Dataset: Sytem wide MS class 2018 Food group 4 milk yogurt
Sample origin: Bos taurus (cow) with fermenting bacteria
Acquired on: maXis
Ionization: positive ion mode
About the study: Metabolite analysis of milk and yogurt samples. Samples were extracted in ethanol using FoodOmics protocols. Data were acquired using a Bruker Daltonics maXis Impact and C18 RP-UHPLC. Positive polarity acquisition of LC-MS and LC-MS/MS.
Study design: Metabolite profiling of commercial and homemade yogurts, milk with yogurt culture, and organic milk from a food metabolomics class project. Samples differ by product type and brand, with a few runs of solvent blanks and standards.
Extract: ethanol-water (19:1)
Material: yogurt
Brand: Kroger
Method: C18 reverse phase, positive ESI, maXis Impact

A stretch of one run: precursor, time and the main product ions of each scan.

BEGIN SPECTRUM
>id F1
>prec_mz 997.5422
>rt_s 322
86.0987 | 35
110.0732 | 32
120.0822 | 100
129.1035 | 29
136.0775 | 69
169.1344 | 52
183.1499 | 37
197.1298 | 45
216.1005 | 27
217.1356 | 28
226.1204 | 47
226.1553 | 27
227.1049 | 33
231.1717 | 38
278.1507 | 28
292.1337 | 33
296.1635 | 29
326.1769 | 32
367.2367 | 35
395.2326 | 27
475.2255 | 39
583.3219 | 37
END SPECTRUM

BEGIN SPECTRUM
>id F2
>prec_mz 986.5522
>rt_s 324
86.0992 | 36
120.0828 | 47
136.0778 | 100
169.1347 | 55
183.1517 | 29
197.1300 | 52
211.1458 | 34
231.1727 | 54
258.1112 | 42
292.1313 | 55
367.2375 | 22
421.1747 | 34
441.3101 | 36
538.7911 | 27
615.8719 | 29
616.3801 | 21
620.3245 | 22
730.9594 | 45
731.4562 | 34
748.8750 | 25
749.3795 | 26
909.4576 | 24
END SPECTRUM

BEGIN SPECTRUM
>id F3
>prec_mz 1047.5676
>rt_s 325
86.0989 | 33
120.0819 | 58
136.0773 | 48
197.1324 | 37
211.1448 | 35
217.1361 | 50
226.1569 | 36
227.1048 | 65
231.1720 | 27
233.0967 | 28
245.1329 | 33
326.1738 | 63
340.1636 | 51
365.2209 | 27
453.2475 | 44
455.2657 | 34
475.2249 | 78
583.3252 | 100
584.3328 | 47
638.3547 | 56
1032.6217 | 47
1033.6180 | 27
END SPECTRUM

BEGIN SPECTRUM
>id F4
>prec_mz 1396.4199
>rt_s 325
197.1303 | 14
227.1021 | 23
298.1766 | 14
308.2008 | 14
326.1734 | 38
340.1635 | 17
342.1849 | 14
395.2687 | 16
455.2686 | 19
475.2252 | 100
476.2251 | 27
583.3283 | 85
584.3329 | 25
609.3489 | 16
638.3536 | 38
639.3586 | 14
933.5538 | 16
1032.6167 | 42
1033.6193 | 35
1057.5464 | 61
1058.5468 | 36
1059.5471 | 16
END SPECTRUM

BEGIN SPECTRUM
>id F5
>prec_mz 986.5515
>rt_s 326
86.0990 | 44
101.0730 | 28
110.0728 | 30
120.0824 | 100
136.0772 | 73
169.1351 | 64
183.1513 | 32
197.1308 | 60
211.1447 | 46
217.1349 | 37
226.1211 | 30
231.1727 | 56
245.1291 | 28
258.1123 | 46
292.1320 | 45
326.1719 | 34
367.2336 | 34
395.2327 | 34
441.3124 | 33
730.9639 | 35
731.4615 | 30
742.8768 | 28
END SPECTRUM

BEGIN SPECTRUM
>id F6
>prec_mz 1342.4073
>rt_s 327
201.1255 | 14
227.1042 | 45
296.2010 | 10
300.1931 | 19
326.1729 | 30
340.1656 | 14
342.1816 | 12
455.2682 | 18
475.2245 | 100
476.2291 | 33
537.3065 | 13
583.3262 | 73
584.3339 | 28
603.2831 | 12
638.3585 | 35
707.3788 | 9
933.5538 | 9
1032.6094 | 30
1033.6196 | 16
1057.5422 | 52
1058.5436 | 22
1059.5494 | 16
END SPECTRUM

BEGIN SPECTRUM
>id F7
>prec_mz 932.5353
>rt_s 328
86.0993 | 25
120.0830 | 30
136.0774 | 100
169.1351 | 48
183.1510 | 35
197.1294 | 40
211.1467 | 31
231.1724 | 50
258.1096 | 28
292.1310 | 29
339.2064 | 37
410.2436 | 23
441.3106 | 33
541.2847 | 30
557.3132 | 23
667.8494 | 27
668.3491 | 24
688.3483 | 33
731.4561 | 32
801.4397 | 32
914.5190 | 56
915.5247 | 34
END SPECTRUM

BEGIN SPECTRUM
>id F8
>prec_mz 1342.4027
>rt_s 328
227.1037 | 40
231.1738 | 12
300.1922 | 14
308.2014 | 13
326.1705 | 35
340.1608 | 13
453.2420 | 12
455.2635 | 18
475.2245 | 100
476.2287 | 17
477.2235 | 11
583.3271 | 59
584.3256 | 35
638.3562 | 25
639.3583 | 16
908.4932 | 12
968.5284 | 14
1032.6115 | 28
1057.5404 | 37
1058.5477 | 28
1059.5596 | 16
1151.6979 | 12
END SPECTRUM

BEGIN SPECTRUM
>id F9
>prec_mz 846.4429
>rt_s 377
119.0869 | 38
135.0801 | 17
147.0672 | 5
281.1404 | 10
282.1372 | 3
415.2128 | 38
416.2132 | 12
437.1929 | 100
438.1989 | 14
END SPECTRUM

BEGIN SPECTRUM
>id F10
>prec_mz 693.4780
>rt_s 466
693.3767 | 3
693.4775 | 100
END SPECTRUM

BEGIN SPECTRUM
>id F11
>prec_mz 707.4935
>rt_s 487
184.0735 | 4
707.4932 | 100
END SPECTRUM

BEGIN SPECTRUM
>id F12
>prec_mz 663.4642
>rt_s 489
365.1002 | 4
663.4655 | 100
END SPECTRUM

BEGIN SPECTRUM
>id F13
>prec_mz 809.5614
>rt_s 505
146.9821 | 3
184.0720 | 6
207.9977 | 9
365.1075 | 3
603.5345 | 3
749.5156 | 3
809.5575 | 100
END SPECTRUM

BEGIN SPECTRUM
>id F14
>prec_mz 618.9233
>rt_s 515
245.9390 | 4
267.9440 | 7
287.9478 | 5
329.9581 | 4
331.9518 | 11
333.9514 | 5
351.9593 | 6
353.9557 | 4
391.9785 | 4
393.9722 | 20
395.9639 | 6
413.9759 | 14
415.9712 | 14
416.9775 | 4
455.9879 | 20
457.9778 | 6
475.9938 | 19
477.9911 | 31
493.9996 | 5
540.0048 | 100
541.0060 | 8
558.0159 | 41
END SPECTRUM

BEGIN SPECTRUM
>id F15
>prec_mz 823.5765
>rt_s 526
184.0743 | 3
823.5739 | 100
END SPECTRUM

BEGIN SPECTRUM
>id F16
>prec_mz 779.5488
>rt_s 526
146.9841 | 4
184.0749 | 7
577.5197 | 4
599.4886 | 4
723.4900 | 3
779.5513 | 100
END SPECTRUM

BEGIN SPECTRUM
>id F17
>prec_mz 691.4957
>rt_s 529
184.0740 | 8
691.4979 | 100
END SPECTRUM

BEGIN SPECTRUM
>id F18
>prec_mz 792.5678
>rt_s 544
69.0713 | 2
95.0859 | 3
97.1027 | 2
109.1018 | 2
111.1168 | 3
135.1205 | 2
184.0740 | 22
185.0776 | 3
186.0782 | 3
247.2409 | 2
265.2521 | 7
267.2708 | 6
339.2868 | 5
341.3049 | 8
342.3123 | 2
352.2849 | 8
354.3056 | 3
603.5312 | 2
604.5380 | 4
605.5502 | 100
606.5540 | 42
607.5542 | 10
END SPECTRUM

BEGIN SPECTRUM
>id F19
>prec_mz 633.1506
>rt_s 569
149.0484 | 3
223.0641 | 13
224.0649 | 4
225.0431 | 7
225.0614 | 6
227.0408 | 4
285.0084 | 7
286.0085 | 8
287.0087 | 4
299.0633 | 7
300.0640 | 10
301.0606 | 12
355.0683 | 10
356.0739 | 10
357.0676 | 18
358.0666 | 6
359.0209 | 4
360.0359 | 3
361.0223 | 5
371.0973 | 3
373.1031 | 3
633.1504 | 100
END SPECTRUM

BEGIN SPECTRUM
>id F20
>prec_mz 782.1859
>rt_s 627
124.9988 | 4
184.0726 | 71
223.0615 | 4
285.0109 | 4
299.0623 | 5
355.0673 | 7
356.0678 | 4
357.0690 | 7
358.0725 | 6
361.0294 | 4
633.5087 | 13
634.5109 | 7
635.5142 | 4
782.1869 | 100
END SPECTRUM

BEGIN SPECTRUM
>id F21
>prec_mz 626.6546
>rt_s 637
393.9760 | 4
476.9899 | 5
477.9830 | 8
479.9942 | 5
541.0089 | 11
559.0164 | 4
622.0214 | 9
623.0308 | 100
624.0333 | 74
625.0443 | 6
END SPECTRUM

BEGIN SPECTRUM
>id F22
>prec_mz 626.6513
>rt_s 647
287.9483 | 5
290.9262 | 4
394.9733 | 4
395.9708 | 5
414.9813 | 4
457.0030 | 4
478.9854 | 8
541.0105 | 13
542.0117 | 9
559.0172 | 5
622.0320 | 5
623.0314 | 100
624.0320 | 58
625.0338 | 5
END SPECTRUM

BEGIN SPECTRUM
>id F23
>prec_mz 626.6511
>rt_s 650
190.8986 | 6
289.9449 | 6
331.9561 | 4
351.9643 | 4
365.1076 | 6
393.9681 | 4
395.9669 | 5
456.9878 | 6
476.9930 | 6
478.9925 | 10
540.0023 | 5
541.0131 | 14
542.0103 | 11
559.0179 | 7
622.0228 | 5
623.0317 | 100
624.0379 | 58
625.0402 | 8
END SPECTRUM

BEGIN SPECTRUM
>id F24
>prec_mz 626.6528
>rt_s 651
393.9735 | 4
414.9734 | 4
415.9815 | 4
475.9916 | 5
476.9863 | 4
477.9942 | 7
478.9851 | 6
540.0067 | 6
541.0062 | 21
542.0015 | 6
559.0178 | 9
622.0408 | 4
623.0310 | 100
624.0336 | 63
625.0396 | 6
END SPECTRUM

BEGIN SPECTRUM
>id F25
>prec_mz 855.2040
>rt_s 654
149.0439 | 7
223.0659 | 7
225.0607 | 6
285.0109 | 6
299.0638 | 11
301.0582 | 10
355.0686 | 24
356.0697 | 31
357.0681 | 18
358.0723 | 5
359.0282 | 15
359.0738 | 5
360.0297 | 7
361.0243 | 7
371.0929 | 7
372.1092 | 6
373.0991 | 7
429.0933 | 4
431.0871 | 5
685.5410 | 7
686.5347 | 4
855.2031 | 100
END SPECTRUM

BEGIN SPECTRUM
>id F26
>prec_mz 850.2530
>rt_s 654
167.0577 | 9
223.0658 | 28
225.0451 | 18
281.0522 | 14
285.0085 | 27
299.0652 | 62
300.0601 | 15
355.0690 | 100
356.0702 | 55
357.0684 | 24
359.0252 | 40
360.0306 | 9
361.0308 | 13
371.1010 | 45
372.1018 | 21
373.0827 | 14
415.0441 | 8
429.0856 | 26
430.0918 | 16
445.1159 | 13
446.1293 | 9
685.5384 | 12
END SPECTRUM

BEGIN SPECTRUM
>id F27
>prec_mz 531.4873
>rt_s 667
365.1052 | 60
366.1109 | 5
531.4854 | 100
END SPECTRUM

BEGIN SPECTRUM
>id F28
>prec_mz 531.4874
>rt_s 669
365.1062 | 36
366.1089 | 5
531.4875 | 100
END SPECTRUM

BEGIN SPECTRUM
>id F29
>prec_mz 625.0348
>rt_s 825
331.9541 | 1
351.9601 | 1
393.9716 | 3
413.9771 | 2
415.9726 | 2
455.9871 | 2
475.9936 | 3
477.9890 | 5
540.0060 | 12
541.0074 | 1
558.0156 | 4
622.0287 | 100
623.0325 | 18
END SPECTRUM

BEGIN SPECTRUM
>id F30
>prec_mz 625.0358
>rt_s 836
331.9534 | 1
393.9703 | 2
413.9767 | 2
415.9720 | 2
455.9872 | 2
475.9932 | 3
477.9893 | 5
540.0056 | 11
541.0062 | 1
558.0171 | 4
622.0293 | 100
623.0319 | 17
END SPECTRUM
